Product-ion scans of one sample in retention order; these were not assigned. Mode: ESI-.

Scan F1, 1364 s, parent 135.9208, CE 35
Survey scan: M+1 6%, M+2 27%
mz=61.9880 int=10000
mz=69.3339 int=1561
mz=60.5397 int=1483
mz=76.6679 int=1467
mz=77.9711 int=1404
mz=56.4643 int=1284
mz=58.6509 int=1263
mz=79.3688 int=1259

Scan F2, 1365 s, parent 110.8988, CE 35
mz=110.8986 int=10000
mz=99.9529 int=8652
mz=107.9859 int=7258

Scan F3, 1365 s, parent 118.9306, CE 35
mz=59.0136 int=10000

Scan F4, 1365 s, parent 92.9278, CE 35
mz=65.0140 int=10000
mz=59.0134 int=4678
mz=87.4274 int=3660
mz=89.1838 int=3445
mz=56.9845 int=3438

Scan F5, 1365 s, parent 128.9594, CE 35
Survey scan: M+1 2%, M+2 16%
mz=93.6385 int=10000
mz=72.7212 int=9565
mz=56.1905 int=9326
mz=57.0235 int=9072
mz=119.4996 int=8926
mz=60.4334 int=8447
mz=98.2620 int=8223
mz=73.3849 int=8130
mz=61.7941 int=8096
mz=119.2992 int=8022
mz=84.5776 int=7886
mz=120.2886 int=7695
mz=127.2320 int=7598
mz=66.2400 int=7314

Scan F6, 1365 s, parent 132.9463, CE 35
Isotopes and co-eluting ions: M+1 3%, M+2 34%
mz=59.0134 int=10000
mz=123.5332 int=3230
mz=79.2033 int=3213
mz=126.6306 int=3203
mz=61.3428 int=3181
mz=57.3481 int=3083
mz=70.8194 int=2939
mz=106.0257 int=2759

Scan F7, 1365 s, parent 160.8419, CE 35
mz=160.8413 int=10000
mz=59.0135 int=7778
mz=85.1216 int=2830

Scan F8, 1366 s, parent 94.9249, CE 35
mz=76.9695 int=10000
mz=55.2117 int=6025
mz=52.1866 int=5454
mz=55.2092 int=5068
mz=62.8307 int=4910
mz=68.7951 int=4897
mz=79.3718 int=4290
mz=70.3487 int=4236
mz=75.0692 int=3977

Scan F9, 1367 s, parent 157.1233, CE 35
mz=59.0135 int=10000

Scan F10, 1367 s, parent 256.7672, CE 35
mz=108.9016 int=10000
mz=59.0135 int=5874
mz=155.0579 int=1153
mz=158.1985 int=1146

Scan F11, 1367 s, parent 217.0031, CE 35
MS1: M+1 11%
mz=59.0135 int=10000
mz=64.9476 int=1427
mz=63.9083 int=1383
mz=133.8863 int=1337
mz=124.0715 int=1279

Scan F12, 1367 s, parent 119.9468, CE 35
mz=59.0135 int=10000
mz=60.0169 int=675

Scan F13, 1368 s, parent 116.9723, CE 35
mz=99.9253 int=10000
mz=59.0134 int=7480
mz=103.8574 int=2959

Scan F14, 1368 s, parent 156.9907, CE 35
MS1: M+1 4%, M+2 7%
mz=59.0135 int=10000

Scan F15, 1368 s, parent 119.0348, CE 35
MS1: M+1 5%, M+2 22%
mz=59.0135 int=10000

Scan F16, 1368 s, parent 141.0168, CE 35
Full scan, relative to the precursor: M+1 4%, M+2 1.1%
mz=59.0135 int=10000

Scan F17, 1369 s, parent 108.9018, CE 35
mz=66.1415 int=10000
mz=56.4556 int=9404
mz=63.2350 int=8545
mz=50.8665 int=8369
mz=65.9045 int=8237
mz=51.5396 int=8101
mz=52.4888 int=8076
mz=56.7802 int=8047

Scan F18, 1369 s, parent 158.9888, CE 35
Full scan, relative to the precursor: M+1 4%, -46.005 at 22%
mz=59.0135 int=10000
mz=61.0178 int=646

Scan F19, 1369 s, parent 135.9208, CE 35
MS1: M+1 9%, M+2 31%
mz=61.9880 int=10000
mz=83.9435 int=1559
mz=92.1258 int=1322
mz=121.0910 int=1299
mz=69.0210 int=1161

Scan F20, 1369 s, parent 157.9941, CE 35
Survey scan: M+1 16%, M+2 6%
mz=59.0135 int=10000
mz=60.0168 int=2720

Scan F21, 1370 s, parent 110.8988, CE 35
mz=62.0232 int=10000
mz=51.0612 int=9373
mz=83.0040 int=8827

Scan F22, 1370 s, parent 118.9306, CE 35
mz=59.0135 int=10000

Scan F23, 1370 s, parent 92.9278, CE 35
mz=59.0134 int=10000
mz=65.0141 int=8945
mz=55.9453 int=6772
mz=71.9382 int=6011

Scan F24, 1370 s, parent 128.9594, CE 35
mz=77.0534 int=10000
mz=89.1114 int=9883
mz=70.0409 int=9585
mz=87.0335 int=8306

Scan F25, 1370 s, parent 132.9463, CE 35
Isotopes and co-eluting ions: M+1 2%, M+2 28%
mz=59.0133 int=10000
mz=71.9893 int=2546
mz=58.9049 int=2424

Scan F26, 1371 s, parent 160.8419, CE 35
mz=160.8415 int=10000
mz=67.9961 int=3220
mz=151.0825 int=2856
mz=59.0132 int=2742

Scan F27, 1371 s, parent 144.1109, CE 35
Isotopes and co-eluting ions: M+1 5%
mz=144.1109 int=10000
mz=59.0134 int=8564
mz=99.9253 int=6641
mz=71.9911 int=4424
mz=68.0908 int=4280
mz=97.0306 int=4050

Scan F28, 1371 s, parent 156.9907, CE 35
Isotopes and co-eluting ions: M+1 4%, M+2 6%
mz=59.0135 int=10000

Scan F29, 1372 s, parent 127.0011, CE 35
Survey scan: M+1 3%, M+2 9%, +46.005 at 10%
mz=59.0135 int=10000
mz=123.9069 int=922
mz=63.0092 int=892
mz=83.8711 int=847

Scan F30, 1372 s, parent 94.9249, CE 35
mz=76.9695 int=10000
mz=80.5386 int=3433
mz=64.2488 int=3354
mz=68.6799 int=3262
mz=81.4758 int=3230
mz=70.4301 int=3223
mz=63.9901 int=3201
mz=66.4003 int=3123

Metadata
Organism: Vibrio cholerae
Instrument: Thermo Fusion Orbitrap
Study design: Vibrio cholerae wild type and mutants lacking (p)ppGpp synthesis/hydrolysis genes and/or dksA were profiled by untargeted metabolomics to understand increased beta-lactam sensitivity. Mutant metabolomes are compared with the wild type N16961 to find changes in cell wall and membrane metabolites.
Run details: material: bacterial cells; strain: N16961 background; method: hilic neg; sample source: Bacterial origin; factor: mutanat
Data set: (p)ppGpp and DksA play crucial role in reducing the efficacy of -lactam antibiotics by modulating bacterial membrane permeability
